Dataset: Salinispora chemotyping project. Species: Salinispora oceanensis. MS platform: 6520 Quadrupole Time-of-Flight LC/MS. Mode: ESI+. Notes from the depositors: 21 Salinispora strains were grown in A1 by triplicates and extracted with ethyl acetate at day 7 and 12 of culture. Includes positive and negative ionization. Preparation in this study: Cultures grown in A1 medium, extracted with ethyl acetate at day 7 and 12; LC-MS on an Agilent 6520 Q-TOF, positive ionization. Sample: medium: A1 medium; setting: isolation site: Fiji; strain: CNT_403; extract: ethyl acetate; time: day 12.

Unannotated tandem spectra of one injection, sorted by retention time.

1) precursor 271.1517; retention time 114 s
m/z 163.0666 intensité 273
m/z 165.0891 intensité 1000
m/z 165.1605 intensité 47
m/z 165.1833 intensité 40
m/z 181.1166 intensité 116
m/z 194.0387 intensité 59
m/z 195.1011 intensité 873
m/z 195.1794 intensité 42
m/z 207.0956 intensité 129
m/z 271.1509 intensité 78

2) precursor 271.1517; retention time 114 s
m/z 123.0951 intensité 98
m/z 135.9958 intensité 84
m/z 162.2121 intensité 42
m/z 163.0723 intensité 285
m/z 165.0882 intensité 1000
m/z 165.1235 intensité 70
m/z 165.1771 intensité 94
m/z 165.8163 intensité 33
m/z 166.0889 intensité 172
m/z 166.9797 intensité 23

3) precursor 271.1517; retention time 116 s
m/z 140.0731 intensité 74
m/z 163.0775 intensité 83
m/z 165.0889 intensité 1000
m/z 166.0891 intensité 124
m/z 181.0497 intensité 63
m/z 181.1200 intensité 105
m/z 181.1343 intensité 50
m/z 195.0973 intensité 835
m/z 196.1012 intensité 87
m/z 271.1497 intensité 151

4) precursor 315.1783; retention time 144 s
m/z 163.0738 intensité 1000
m/z 163.1306 intensité 33
m/z 164.0792 intensité 55
m/z 177.0884 intensité 346
m/z 178.0902 intensité 60
m/z 179.1033 intensité 105
m/z 180.1050 intensité 48
m/z 209.1137 intensité 144
m/z 239.1288 intensité 42

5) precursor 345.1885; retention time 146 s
m/z 109.0525 intensité 449
m/z 109.0811 intensité 68
m/z 109.1101 intensité 34
m/z 129.0631 intensité 137
m/z 150.0677 intensité 96
m/z 162.1855 intensité 41
m/z 163.0739 intensité 747
m/z 163.1396 intensité 28
m/z 164.0629 intensité 709
m/z 177.0879 intensité 1000

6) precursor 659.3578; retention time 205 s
m/z 163.0710 intensité 496
m/z 163.0949 intensité 105
m/z 177.0888 intensité 699
m/z 207.0988 intensité 1000
m/z 223.1281 intensité 133
m/z 239.1183 intensité 112
m/z 253.1357 intensité 59
m/z 284.1602 intensité 128
m/z 284.1838 intensité 66
m/z 329.1936 intensité 96

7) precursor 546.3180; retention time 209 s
m/z 166.0796 intensité 72
m/z 166.0968 intensité 26
m/z 263.1372 intensité 191
m/z 291.1341 intensité 1000
m/z 291.2116 intensité 27
m/z 292.0189 intensité 42
m/z 355.2586 intensité 27
m/z 356.1904 intensité 22
m/z 528.2980 intensité 131
m/z 546.3139 intensité 317

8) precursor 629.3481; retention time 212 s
m/z 177.0915 intensité 123
m/z 207.0994 intensité 227
m/z 253.1357 intensité 47
m/z 283.1509 intensité 1000
m/z 283.2051 intensité 45
m/z 284.1135 intensité 20
m/z 315.1734 intensité 137

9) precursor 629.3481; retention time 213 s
m/z 177.0859 intensité 141
m/z 207.1002 intensité 72
m/z 283.1486 intensité 543
m/z 315.1799 intensité 1000
m/z 315.2234 intensité 81
m/z 315.2581 intensité 34
m/z 316.0606 intensité 66
m/z 316.1819 intensité 39
m/z 597.3259 intensité 48
m/z 626.7130 intensité 52

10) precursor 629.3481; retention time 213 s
m/z 177.0891 intensité 853
m/z 177.1440 intensité 31
m/z 178.0882 intensité 78
m/z 207.1006 intensité 1000
m/z 207.8658 intensité 47
m/z 207.8881 intensité 29
m/z 208.0939 intensité 78
m/z 208.1193 intensité 33
m/z 283.1471 intensité 113

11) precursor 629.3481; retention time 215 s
m/z 177.0866 intensité 1000
m/z 177.1529 intensité 102
m/z 207.0993 intensité 826
m/z 207.1638 intensité 26
m/z 253.1417 intensité 117

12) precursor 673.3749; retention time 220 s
m/z 207.0967 intensité 137
m/z 283.1046 intensité 88
m/z 283.1534 intensité 225
m/z 284.1537 intensité 45
m/z 359.1984 intensité 684
m/z 359.4354 intensité 41
m/z 360.1944 intensité 27
m/z 669.8038 intensité 36
m/z 671.0275 intensité 25
m/z 673.3764 intensité 1000

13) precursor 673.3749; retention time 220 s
m/z 207.0957 intensité 511
m/z 283.1524 intensité 1000
m/z 283.2163 intensité 40
m/z 283.3456 intensité 31
m/z 284.1547 intensité 98
m/z 359.0661 intensité 45
m/z 359.1044 intensité 61
m/z 359.2068 intensité 514
m/z 397.7651 intensité 37
m/z 673.3731 intensité 53

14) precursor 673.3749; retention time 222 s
m/z 207.0966 intensité 123
m/z 282.1696 intensité 35
m/z 283.1512 intensité 600
m/z 329.1394 intensité 59
m/z 359.2015 intensité 744
m/z 359.9239 intensité 25
m/z 360.2109 intensité 232
m/z 669.3069 intensité 35
m/z 669.3973 intensité 25
m/z 673.3741 intensité 1000

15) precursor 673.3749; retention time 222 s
m/z 177.0893 intensité 147
m/z 207.0971 intensité 645
m/z 207.8233 intensité 44
m/z 283.1513 intensité 1000
m/z 284.0702 intensité 45
m/z 284.1561 intensité 104
m/z 340.1284 intensité 45
m/z 359.2030 intensité 657
m/z 360.1965 intensité 91
m/z 673.3755 intensité 116

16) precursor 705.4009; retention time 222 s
m/z 207.0981 intensité 51
m/z 283.1466 intensité 69
m/z 359.2029 intensité 330
m/z 360.0906 intensité 49
m/z 360.2143 intensité 33
m/z 673.3721 intensité 1000
m/z 673.6711 intensité 38
m/z 674.3765 intensité 337
m/z 674.4297 intensité 52
m/z 696.4753 intensité 48

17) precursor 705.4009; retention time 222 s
m/z 176.1672 intensité 38
m/z 207.0986 intensité 473
m/z 237.1075 intensité 96
m/z 283.1512 intensité 1000
m/z 283.2059 intensité 50
m/z 284.1479 intensité 95
m/z 359.2029 intensité 643
m/z 398.1473 intensité 84
m/z 673.3759 intensité 285
m/z 674.3761 intensité 124

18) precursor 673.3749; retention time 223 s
m/z 207.0970 intensité 234
m/z 208.0952 intensité 108
m/z 283.1477 intensité 407
m/z 283.2031 intensité 27
m/z 283.8613 intensité 37
m/z 359.2011 intensité 595
m/z 359.3364 intensité 16
m/z 359.6729 intensité 34
m/z 360.2076 intensité 23
m/z 673.3727 intensité 1000

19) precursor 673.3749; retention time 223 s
m/z 191.0990 intensité 163
m/z 193.1166 intensité 145
m/z 207.0980 intensité 252
m/z 208.0738 intensité 66
m/z 283.1503 intensité 1000
m/z 283.2990 intensité 30
m/z 359.2008 intensité 505
m/z 359.3232 intensité 24
m/z 673.3732 intensité 62

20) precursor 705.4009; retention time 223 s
m/z 283.1534 intensité 252
m/z 283.1816 intensité 57
m/z 284.1593 intensité 50
m/z 359.2020 intensité 926
m/z 359.2731 intensité 53
m/z 599.5416 intensité 63
m/z 673.3748 intensité 1000
m/z 673.6530 intensité 46
m/z 674.3688 intensité 179
m/z 674.6974 intensité 37

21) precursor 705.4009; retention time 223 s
m/z 207.0973 intensité 321
m/z 251.7591 intensité 74
m/z 283.0537 intensité 65
m/z 283.1508 intensité 1000
m/z 283.7266 intensité 37
m/z 313.1671 intensité 55
m/z 357.0906 intensité 61
m/z 359.2007 intensité 462
m/z 597.3371 intensité 61
m/z 673.3810 intensité 110

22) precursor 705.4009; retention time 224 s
m/z 177.0883 intensité 337
m/z 177.1991 intensité 22
m/z 178.0878 intensité 131
m/z 207.0486 intensité 25
m/z 207.0981 intensité 1000
m/z 207.1521 intensité 22
m/z 283.1416 intensité 91
m/z 283.1572 intensité 73

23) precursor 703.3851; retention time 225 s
m/z 207.0731 intensité 129
m/z 207.0983 intensité 1000
m/z 283.1497 intensité 705
m/z 284.2310 intensité 71
m/z 327.1759 intensité 121
m/z 329.1864 intensité 91
m/z 359.2013 intensité 585
m/z 360.2076 intensité 64
m/z 673.3787 intensité 217
m/z 703.3800 intensité 137

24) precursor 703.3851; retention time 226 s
m/z 177.0883 intensité 230
m/z 283.1453 intensité 214
m/z 283.2876 intensité 25
m/z 351.1907 intensité 23
m/z 357.2748 intensité 83
m/z 358.0887 intensité 31
m/z 359.2046 intensité 67
m/z 359.8973 intensité 24
m/z 674.3802 intensité 69
m/z 703.3841 intensité 1000

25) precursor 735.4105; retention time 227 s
m/z 177.0943 intensité 192
m/z 205.8313 intensité 77
m/z 207.0966 intensité 206
m/z 207.1114 intensité 147
m/z 283.1526 intensité 171
m/z 359.2045 intensité 1000
m/z 360.2062 intensité 135
m/z 673.3682 intensité 218
m/z 674.3783 intensité 195
m/z 684.8256 intensité 98

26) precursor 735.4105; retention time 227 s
m/z 159.0895 intensité 39
m/z 171.9351 intensité 59
m/z 177.0879 intensité 96
m/z 207.0981 intensité 1000
m/z 207.1513 intensité 83
m/z 208.0985 intensité 135
m/z 208.2627 intensité 58
m/z 283.1550 intensité 208
m/z 309.3295 intensité 61
m/z 460.4407 intensité 109

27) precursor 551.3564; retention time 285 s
m/z 111.0388 intensité 114
m/z 111.0674 intensité 15
m/z 127.0350 intensité 54
m/z 127.0528 intensité 18
m/z 224.1265 intensité 117
m/z 277.1421 intensité 69
m/z 277.1726 intensité 17
m/z 502.9377 intensité 17
m/z 548.9559 intensité 19
m/z 551.3511 intensité 1000

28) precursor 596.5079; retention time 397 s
m/z 133.0789 intensité 80
m/z 134.0526 intensité 105
m/z 341.3329 intensité 39
m/z 579.4803 intensité 438
m/z 579.5438 intensité 34
m/z 579.7200 intensité 20
m/z 580.4933 intensité 128
m/z 580.5262 intensité 29
m/z 593.5839 intensité 16
m/z 596.5089 intensité 1000

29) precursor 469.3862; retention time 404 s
m/z 124.0558 intensité 46
m/z 178.9403 intensité 60
m/z 439.2279 intensité 44
m/z 466.9535 intensité 53
m/z 469.3890 intensité 1000
